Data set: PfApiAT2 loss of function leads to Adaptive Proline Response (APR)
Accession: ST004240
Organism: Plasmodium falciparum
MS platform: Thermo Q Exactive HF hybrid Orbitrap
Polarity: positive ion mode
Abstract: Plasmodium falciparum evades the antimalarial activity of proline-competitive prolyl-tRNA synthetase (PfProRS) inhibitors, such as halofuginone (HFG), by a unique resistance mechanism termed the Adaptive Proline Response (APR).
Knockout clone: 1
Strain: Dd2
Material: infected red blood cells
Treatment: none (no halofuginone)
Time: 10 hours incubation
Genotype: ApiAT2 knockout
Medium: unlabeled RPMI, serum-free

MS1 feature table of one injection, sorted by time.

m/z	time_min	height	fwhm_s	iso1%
85.169	5.50	3.9e5	2	-
85.393	5.51	4.8e5	1	-
797.585	5.51	4.8e5	3	-
74.096	5.52	8.3e5	1	-
85.505	5.52	2.4e5	3	-
211.105	5.53	6.3e5	7	-
174.038	5.53	1.2e6	7	8
728.557	5.53	7.5e5	3	38
755.575	5.53	6.2e5	4	27
754.535	5.53	5.9e5	3	59
153.053	5.53	5.2e5	6	7
85.170	5.53	5.2e5	3	-
730.572	5.53	4.6e5	3	53
82.278	5.53	4.6e5	2	-
762.504	5.53	4.1e5	3	59
780.551	5.53	4.0e5	3	53
325.087	5.53	3.8e5	5	12
783.606	5.53	2.9e5	3	22
752.520	5.54	4.4e5	3	49
74.096	5.54	7.9e5	1	-
108.081	5.54	8.2e5	2	-
599.503	5.54	2.4e5	4	47
771.569	5.55	7.9e5	4	36
82.279	5.55	5.7e5	3	-
182.985	5.55	5.6e5	4	-
82.390	5.55	2.4e5	4	-
141.958	5.55	6.2e5	2	-
131.930	5.55	3.2e5	2	-
172.956	5.55	3.0e5	1	-
726.538	5.56	9.8e5	6	43
82.726	5.56	6.2e5	2	-
82.838	5.56	2.7e5	1	-
702.541	5.57	1.0e6	3	45
118.065	5.57	6.7e5	3	-
82.503	5.57	4.9e5	1	-
700.526	5.57	3.6e5	3	42
82.727	5.57	8.7e5	2	-
284.330	5.58	6.7e5	1	-
82.951	5.58	4.0e5	2	-
603.534	5.58	3.6e5	3	63
338.341	5.58	2.9e5	1	-
334.331	5.59	3.7e5	2	-
605.550	5.59	2.6e5	3	50
601.518	5.59	2.3e5	3	-
732.552	5.60	1.6e6	4	44
136.061	5.60	1.1e6	2	-
730.537	5.60	9.6e5	4	43
118.065	5.60	6.6e5	2	-
214.100	5.60	2.7e5	12	-
242.284	5.60	5.2e5	4	15
728.521	5.60	5.1e5	3	52
360.362	5.60	5.1e5	8	32
79.612	5.61	7.3e5	2	-
79.835	5.61	5.2e5	4	-
736.489	5.61	2.3e5	6	42
79.836	5.61	1.5e6	2	-
577.518	5.61	9.9e5	4	41
79.948	5.61	6.1e5	3	-
118.065	5.62	6.5e5	2	-
83.576	5.62	3.2e5	5	-
575.503	5.62	4.7e5	3	40
79.724	5.62	3.0e5	3	-
712.489	5.63	3.3e5	6	-
704.521	5.63	1.9e6	4	49
136.062	5.63	1.9e6	4	7
79.388	5.63	3.8e5	3	-
98.512	5.64	2.7e5	2	-
101.071	5.64	3.3e5	23	-
702.505	5.65	5.6e5	3	38
344.227	5.65	4.3e5	8	-
700.490	5.65	3.5e5	3	46
333.334	5.65	1.7e6	4	-
76.722	5.65	2.6e5	3	-
549.488	5.65	2.4e5	3	40
688.489	5.66	1.5e6	3	41
118.065	5.66	6.5e5	1	-
339.288	5.66	1.3e6	3	24
676.489	5.67	4.1e5	2	35
83.060	5.67	3.3e5	4	-
98.512	5.67	2.9e5	2	-
141.958	5.67	2.8e5	2	-
686.474	5.67	1.2e6	2	39
330.300	5.67	5.0e5	6	-
337.273	5.67	2.9e5	3	20
627.533	5.67	2.9e5	3	51
732.516	5.67	2.7e5	3	40
90.281	5.67	2.7e5	4	-
632.170	5.67	2.7e5	5	-
108.081	5.68	8.3e5	4	-
662.474	5.68	6.3e5	3	39
338.341	5.68	2.9e5	1	-
754.535	5.68	2.5e5	4	48
664.491	5.68	2.6e5	3	-
108.081	5.69	7.9e5	1	-
74.096	5.69	1.6e6	5	-
362.341	5.70	4.3e5	4	-
384.114	5.70	3.7e5	7	-
786.526	5.71	1.9e6	5	47
614.180	5.71	1.1e6	9	-
721.229	5.71	1.0e6	8	48
